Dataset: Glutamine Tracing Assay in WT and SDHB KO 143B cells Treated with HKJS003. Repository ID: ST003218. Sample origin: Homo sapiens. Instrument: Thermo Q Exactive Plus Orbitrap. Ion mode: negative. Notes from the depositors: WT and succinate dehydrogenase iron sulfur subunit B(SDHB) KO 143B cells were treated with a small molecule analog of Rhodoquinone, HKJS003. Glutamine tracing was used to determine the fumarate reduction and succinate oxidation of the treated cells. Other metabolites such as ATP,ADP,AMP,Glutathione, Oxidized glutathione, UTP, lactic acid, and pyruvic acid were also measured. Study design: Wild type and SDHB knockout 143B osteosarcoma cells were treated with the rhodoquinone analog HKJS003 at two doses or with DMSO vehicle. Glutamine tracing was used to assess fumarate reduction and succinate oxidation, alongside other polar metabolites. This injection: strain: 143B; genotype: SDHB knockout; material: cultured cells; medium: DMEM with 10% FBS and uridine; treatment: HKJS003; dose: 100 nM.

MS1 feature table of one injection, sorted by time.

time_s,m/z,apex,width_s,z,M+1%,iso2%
399,206.067,1.5e5,22,-,-,-
399,89.036,4.8e4,13,-,-,-
399,180.989,4.5e4,10,-,-,-
399,220.084,4.3e4,7,-,-,-
401,96.976,1.8e5,162,-,-,-
401,206.163,6.8e4,100,-,-,-
401,172.070,6.8e4,10,-,-,-
401,132.039,6.3e4,13,-,-,-
401,115.029,5.8e4,9,-,-,-
401,172.051,5.8e4,9,-,-,-
401,348.006,4.8e4,10,-,-,-
401,153.066,4.5e4,6,-,-,-
401,284.062,4.3e4,17,-,-,-
402,99.044,5.4e4,13,-,-,-
402,185.111,4.8e4,6,-,-,-
405,118.050,4.6e4,17,-,-,-
407,427.087,1.1e5,20,-,-,-
407,180.056,1.0e5,11,-,-,-
407,406.903,8.1e4,19,1,36,-
407,443.061,4.5e4,22,-,-,-
407,94.037,4.4e4,6,-,-,-
408,117.020,1.0e5,12,-,-,-
408,131.070,8.1e4,133,-,-,-
408,105.018,6.9e4,20,-,-,-
408,142.050,5.9e4,62,-,-,-
408,151.039,5.5e4,12,-,-,-
408,152.071,5.5e4,10,-,-,-
408,159.102,5.1e4,29,-,-,-
408,150.001,4.7e4,17,-,-,-
408,219.088,4.5e4,6,-,-,-
408,133.065,4.3e4,22,-,-,-
408,396.146,6.4e4,23,1,17,-
410,115.052,1.5e5,9,-,-,-
410,602.154,8.2e4,11,-,-,-
410,238.025,7.2e4,16,-,-,-
410,134.060,6.6e4,14,-,-,-
410,432.009,5.9e4,14,-,-,-
410,336.899,9.5e4,16,-,-,-
410,485.134,4.4e4,61,-,-,-
411,391.155,3.3e5,14,1,20,-
411,151.060,2.9e5,17,-,-,-
411,163.039,2.2e5,16,-,-,-
411,170.996,2.1e5,29,-,-,-
411,119.049,1.6e5,13,-,-,-
411,421.079,1.6e5,16,-,-,-
411,187.108,1.1e5,11,-,-,-
411,181.063,1.1e5,14,-,-,-
411,361.141,9.3e4,8,-,-,-
411,248.054,8.8e4,19,-,-,-
411,300.026,7.6e4,16,-,-,-
411,135.011,6.2e4,38,-,-,-
411,152.001,6.1e4,25,-,-,-
411,94.992,5.9e4,53,-,-,-
411,789.235,5.7e4,7,-,-,-
411,180.989,5.0e4,32,-,-,-
411,424.178,4.6e4,20,-,-,-
411,586.180,3.4e5,11,1,32,6
411,608.162,1.1e5,15,1,32,-
411,528.241,6.4e4,16,-,-,-
411,564.184,6.0e4,11,-,-,-
412,168.077,2.1e5,16,-,-,-
412,76.003,1.9e5,9,-,-,-
412,196.062,1.9e5,33,-,-,-
412,117.020,1.7e5,6,-,-,-
412,94.003,1.6e5,7,-,-,-
412,218.022,1.5e5,23,-,-,-
412,180.058,1.4e5,13,-,-,-
412,103.998,8.4e4,251,-,-,-
412,155.107,7.5e4,98,-,-,-
412,84.019,7.5e4,9,-,-,-
412,514.225,6.8e4,18,1,31,-
412,127.075,6.8e4,113,-,-,-
412,124.039,6.2e4,59,-,-,-
412,72.008,6.2e4,62,-,-,-
412,218.068,6.0e4,9,-,-,-
412,115.029,5.9e4,14,-,-,-
412,100.998,5.2e4,7,-,-,-
412,137.966,5.2e4,11,-,-,-
412,96.984,4.6e4,9,-,-,-
412,130.094,4.4e4,11,-,-,-
412,229.072,4.4e4,20,-,-,-
414,400.100,1.2e5,11,-,-,-
414,180.076,9.8e4,9,-,-,-
414,594.211,9.5e4,13,-,-,-
414,150.055,7.8e4,23,-,-,-
414,113.060,7.7e4,38,-,-,-
414,107.049,6.9e4,13,-,-,-
414,92.032,6.7e4,12,-,-,-
414,220.084,6.0e4,5,-,-,-
414,117.045,5.9e4,9,-,-,-
414,222.044,4.6e4,17,-,-,-
414,220.046,4.5e4,20,-,-,-
414,332.136,4.8e4,10,-,-,-
415,137.986,1.2e5,33,-,-,-
415,165.019,6.8e4,52,-,-,-
415,175.072,4.9e4,9,-,-,-
415,213.149,4.6e4,13,-,-,-
416,283.069,7.2e4,16,-,-,-
417,242.041,3.2e5,25,1,11,-
418,76.003,3.1e5,4,-,-,-
418,94.003,2.6e5,4,-,-,-
418,117.020,2.3e5,6,-,-,-
418,160.062,2.0e5,22,-,-,-
418,138.030,1.9e5,22,-,-,-
418,113.035,1.9e5,20,-,-,-
418,117.068,1.6e5,26,-,-,-
418,100.003,1.2e5,52,-,-,-
418,79.029,1.1e5,10,-,-,-
418,176.046,1.0e5,39,-,-,-
418,176.057,9.9e4,14,-,-,-
418,115.050,9.3e4,26,-,-,-
418,143.035,8.3e4,13,-,-,-
418,118.004,7.9e4,9,-,-,-
418,170.046,7.5e4,13,-,-,-
418,155.045,6.7e4,20,-,-,-
418,180.041,4.4e4,12,-,-,-
418,260.039,5.0e4,10,-,-,-
420,258.015,7.4e4,12,-,-,-
420,136.039,4.3e4,6,-,-,-
421,308.013,1.7e5,12,-,-,-
421,173.957,1.4e5,71,-,-,-
421,174.954,9.2e4,68,-,-,-
421,145.086,5.7e4,10,-,-,-
421,223.109,4.7e4,10,-,-,-
421,153.091,4.5e4,9,-,-,-
421,348.006,6.0e4,9,-,-,-
421,323.987,5.0e4,12,-,-,-
423,220.007,7.2e4,16,-,-,-
423,360.131,5.7e4,12,-,-,-
423,188.939,5.4e4,12,-,-,-
424,137.046,1.1e5,6,-,-,-
424,177.041,1.1e5,32,-,-,-
424,143.035,8.2e4,7,-,-,-
424,144.019,7.7e4,13,-,-,-
424,215.093,7.6e4,39,-,-,-
424,119.034,6.7e4,7,-,-,-
424,122.071,5.8e4,17,-,-,-
424,207.012,5.4e4,10,-,-,-
424,240.100,4.8e4,4,-,-,-
424,168.049,4.6e4,16,-,-,-
424,140.965,4.4e4,7,-,-,-
425,122.966,9.8e4,17,-,-,-
425,194.939,9.5e4,17,-,-,-
425,180.957,5.9e4,9,-,-,-
425,77.968,5.9e4,20,-,-,-
425,244.906,4.6e4,10,-,-,-
426,228.932,9.3e4,13,-,-,-
427,162.959,2.2e5,16,-,-,-
427,206.046,6.3e4,17,-,-,-
427,99.044,5.5e4,10,-,-,-
427,505.248,4.7e4,12,1,21,-
428,242.052,3.3e5,10,-,-,-
428,126.055,7.4e4,26,-,-,-
428,185.111,5.2e4,7,-,-,-
428,491.233,4.9e4,13,1,27,-
430,144.056,3.5e5,68,-,-,-
430,138.066,3.3e5,32,-,-,-
430,146.071,3.3e5,69,-,-,-
430,216.089,3.0e5,13,-,-,-
430,117.020,3.0e5,7,-,-,-
430,158.046,2.7e5,15,-,-,-
430,111.055,2.6e5,26,-,-,-
430,190.073,2.4e5,22,-,-,-
430,150.030,2.4e5,9,-,-,-
430,134.071,2.3e5,29,-,-,-
430,225.089,2.1e5,10,1,5,-
430,120.019,2.1e5,9,-,-,-
430,108.056,2.1e5,64,-,-,-
430,135.067,1.9e5,9,-,-,-
430,115.014,1.8e5,7,-,-,-
430,127.050,1.8e5,20,-,-,-
430,96.055,1.8e5,51,-,-,-
430,162.078,1.7e5,9,-,-,-
430,159.030,1.7e5,15,-,-,-
430,104.024,1.6e5,12,-,-,-
430,165.077,1.6e5,22,-,-,-
430,199.073,1.3e5,15,-,-,-
430,155.035,1.3e5,15,-,-,-
430,200.057,1.3e5,54,-,-,-
430,193.073,1.3e5,23,-,-,-
430,158.035,1.1e5,16,-,-,-
430,176.082,1.1e5,39,-,-,-
430,188.093,1.1e5,9,-,-,-
430,148.062,1.0e5,16,-,-,-
430,205.073,1.0e5,46,-,-,-
430,94.040,9.9e4,10,-,-,-
430,141.030,8.8e4,9,-,-,-
430,172.051,8.5e4,9,-,-,-
430,106.036,8.5e4,9,-,-,-
430,185.046,8.4e4,52,-,-,-
430,153.030,8.2e4,32,-,-,-
430,170.046,8.0e4,9,-,-,-
430,108.032,8.0e4,17,-,-,-
430,203.057,7.9e4,19,-,-,-
430,149.035,7.2e4,26,-,-,-
430,219.089,7.0e4,13,-,-,-
430,201.089,6.8e4,10,-,-,-
430,158.054,6.6e4,19,-,-,-
430,257.116,6.3e4,29,-,-,-
430,117.045,6.1e4,12,-,-,-
430,131.043,6.0e4,19,-,-,-
430,95.060,6.0e4,12,-,-,-
430,192.077,6.0e4,9,-,-,-
430,126.019,6.0e4,12,-,-,-
430,190.062,5.4e4,33,-,-,-
430,168.041,5.2e4,7,-,-,-
430,87.039,5.1e4,6,-,-,-
430,115.029,5.1e4,12,-,-,-
430,125.071,5.0e4,9,-,-,-
430,342.120,4.9e4,10,-,-,-
430,112.003,4.7e4,7,-,-,-
430,139.062,4.6e4,7,-,-,-
430,112.998,4.5e4,7,-,-,-
430,234.100,4.5e4,9,-,-,-
430,170.072,4.5e4,7,-,-,-
430,226.085,4.3e4,6,-,-,-
431,71.013,2.7e5,20,-,-,-
431,97.039,2.2e5,69,-,-,-
431,153.016,1.4e5,9,-,-,-
431,74.992,8.5e4,86,-,-,-
431,252.100,7.5e4,6,-,-,-
431,187.073,6.6e4,16,-,-,-
431,217.073,6.4e4,22,-,-,-
431,150.001,5.7e4,19,-,-,-
431,146.046,5.3e4,7,-,-,-
431,182.056,5.0e4,6,-,-,-
431,153.091,5.0e4,14,-,-,-
431,215.056,4.3e4,10,-,-,-
433,83.013,5.6e4,25,-,-,-
433,78.966,5.2e4,12,-,-,-
433,125.023,5.1e4,17,-,-,-
433,90.932,5.0e4,16,-,-,-
434,85.028,2.3e5,213,-,-,-
434,160.070,6.3e4,9,-,-,-
434,127.075,6.1e4,10,-,-,-
434,84.027,5.8e4,6,-,-,-
434,147.055,5.8e4,6,-,-,-
434,133.065,4.7e4,17,-,-,-
434,136.039,4.7e4,6,-,-,-
436,257.819,1.5e5,3,-,-,-
436,255.822,1.2e5,3,-,-,-
436,322.083,1.0e5,10,-,-,-
436,119.946,7.9e4,13,-,-,-
436,128.971,6.2e4,6,-,-,-
436,206.163,5.5e4,7,-,-,-
437,366.109,2.2e5,13,-,-,-
437,150.001,6.2e4,10,-,-,-
437,221.997,6.1e4,9,-,-,-
437,113.060,5.1e4,7,-,-,-
437,159.102,4.4e4,6,-,-,-
437,261.984,4.4e4,4,-,-,-
439,258.982,3.4e5,12,-,-,-
439,113.023,2.8e5,22,-,-,-
439,240.089,2.2e5,10,-,-,-
439,173.092,2.0e5,19,-,-,-
439,169.833,1.6e5,10,-,-,-
439,167.836,1.1e5,7,-,-,-
439,171.831,1.1e5,14,-,-,-
439,180.059,8.3e4,12,-,-,-
439,224.979,7.3e4,6,-,-,-
439,165.005,6.1e4,9,-,-,-
439,106.044,5.0e4,7,-,-,-
439,335.050,7.0e4,7,-,-,-
440,74.961,7.3e4,10,-,-,-
440,99.008,5.2e4,6,-,-,-
441,166.012,1.8e5,13,-,-,-
441,310.062,1.4e5,10,-,-,-
441,143.034,1.3e5,23,-,-,-
441,471.079,1.1e5,7,1,21,-
441,140.071,8.7e4,20,-,-,-
441,305.045,8.6e4,17,-,-,-
441,254.882,7.0e4,10,-,-,-
441,383.115,4.7e4,16,-,-,-
441,248.945,4.6e4,4,-,-,-
443,168.018,1.1e5,7,-,-,-
443,117.020,1.1e5,6,-,-,-
443,232.084,1.1e5,3,-,-,-
443,107.037,9.9e4,10,-,-,-
443,135.894,9.7e4,20,-,-,-
443,170.832,9.3e4,16,-,-,-
443,329.153,9.3e4,13,1,15,43
443,252.884,8.3e4,9,-,-,-
443,127.014,8.0e4,30,-,-,-
443,209.787,7.9e4,7,-,-,-
443,149.054,7.7e4,23,-,-,-
443,205.052,6.9e4,9,-,-,-
443,197.083,6.8e4,40,-,-,-
443,207.789,6.5e4,6,-,-,-
443,203.057,5.7e4,6,-,-,-
443,259.095,4.6e4,4,-,-,-
443,241.029,4.4e4,4,-,-,-
443,284.030,6.1e4,6,-,-,-
443,470.083,4.9e4,7,-,-,-
444,136.891,2.8e5,19,-,-,-
444,318.010,2.2e5,7,-,-,-
444,378.098,1.8e5,8,1,10,-
444,360.011,1.7e5,7,-,-,-
444,198.808,1.3e5,19,-,-,-
444,169.833,1.2e5,12,-,-,-
444,328.169,8.8e4,16,-,-,-
444,191.019,8.8e4,16,-,-,-
444,362.957,7.5e4,7,1,17,66
444,195.033,7.0e4,12,-,-,-
444,239.004,6.8e4,13,-,-,-
444,168.041,5.1e4,9,-,-,-
444,154.927,5.0e4,7,-,-,-
444,464.981,4.6e4,7,-,-,-
444,212.839,4.6e4,6,-,-,-
444,251.128,4.5e4,13,-,-,-
445,303.002,2.0e5,7,-,-,-
445,265.019,4.4e4,7,-,-,-
446,168.831,2.8e5,14,-,-,-
446,406.903,2.0e5,16,-,-,-
446,211.931,1.5e5,13,-,-,-
446,212.928,9.5e4,9,-,-,-
446,438.985,8.4e4,7,-,-,-
446,284.115,8.2e4,7,-,-,-
446,202.803,7.8e4,10,-,-,-
446,141.030,7.4e4,7,-,-,-
446,159.905,6.9e4,14,-,-,-
446,304.999,6.6e4,9,-,-,-
446,387.004,4.3e4,7,-,-,-
447,138.874,3.0e5,12,-,-,-
447,136.876,2.7e5,10,-,-,-
447,192.051,2.5e5,10,-,-,-
447,228.089,2.2e5,4,-,-,-
447,225.089,2.2e5,5,-,-,-
447,152.883,2.2e5,30,-,-,-
447,200.806,1.5e5,25,-,-,-
447,155.035,1.5e5,12,-,-,-
447,234.921,1.5e5,22,-,-,-
447,144.865,1.3e5,25,-,-,-
447,242.104,1.2e5,6,-,-,-
447,255.100,1.1e5,6,-,-,-
447,201.088,1.1e5,12,-,-,-
447,349.017,9.8e4,8,-,-,-
447,253.121,9.6e4,16,-,-,-
447,176.057,9.2e4,9,-,-,-
447,253.085,8.6e4,4,-,-,-
447,223.074,8.5e4,5,-,-,-
447,195.010,7.0e4,10,-,-,-
447,226.109,6.9e4,9,-,-,-
447,118.000,6.8e4,7,-,-,-
447,250.049,6.5e4,6,-,-,-
447,309.087,6.3e4,19,-,-,-
447,229.073,5.8e4,4,-,-,-
447,234.100,5.7e4,4,-,-,-
447,278.116,5.6e4,6,-,-,-
447,259.095,5.5e4,4,-,-,-
447,390.886,5.4e4,14,-,-,-
447,222.078,5.4e4,6,-,-,-
447,249.089,5.2e4,6,-,-,-
447,199.133,5.0e4,7,-,-,-
447,408.900,4.8e4,9,-,-,-
447,231.100,4.6e4,4,-,-,-
447,256.084,4.5e4,6,-,-,-
447,268.096,4.5e4,9,-,-,-
447,311.912,2.7e5,20,-,-,-
447,383.143,7.5e4,16,-,-,-
447,232.094,5.2e4,10,-,-,-
447,426.994,4.8e4,9,-,-,-
449,155.910,3.2e5,23,-,-,-
449,114.030,2.9e5,13,-,-,-
449,169.097,2.9e5,22,-,-,-
449,157.907,2.7e5,22,-,-,-
449,150.886,2.5e5,16,-,-,-
449,329.923,2.3e5,20,-,-,-
449,193.013,2.0e5,12,-,-,-
449,338.966,1.6e5,7,1,11,64
449,270.798,1.4e5,13,-,-,-
449,291.067,1.3e5,12,-,-,-
449,266.804,1.2e5,16,-,-,-
449,252.055,1.2e5,10,-,-,-
449,140.872,1.0e5,10,-,-,-
449,116.003,9.1e4,14,-,-,-
449,302.990,8.5e4,7,-,-,-
449,335.902,8.4e4,19,-,-,-
449,154.880,7.3e4,17,-,-,-
449,307.073,7.0e4,20,-,-,-
449,244.167,5.8e4,10,-,-,-
449,282.778,5.4e4,12,-,-,-
449,220.101,5.3e4,7,-,-,-
449,338.895,5.0e4,20,-,-,-
449,316.902,4.9e4,16,-,-,-
449,272.795,4.9e4,14,-,-,-
449,326.760,4.6e4,14,-,-,-
449,407.902,4.5e4,16,-,-,-
449,271.095,4.4e4,4,-,-,-
449,306.077,2.9e5,20,-,-,-
449,311.094,2.4e5,20,-,-,-
449,312.091,1.6e5,20,-,-,-
450,145.061,1.7e5,13,-,-,-
450,174.946,1.6e5,17,-,-,-
450,154.946,1.4e5,25,-,-,-
450,146.862,8.8e4,13,-,-,-
450,260.918,8.0e4,18,-,-,-
450,208.845,7.5e4,13,-,-,-
450,371.009,7.2e4,12,-,-,-
450,152.072,6.9e4,12,-,-,-
450,304.016,5.2e4,17,-,-,-
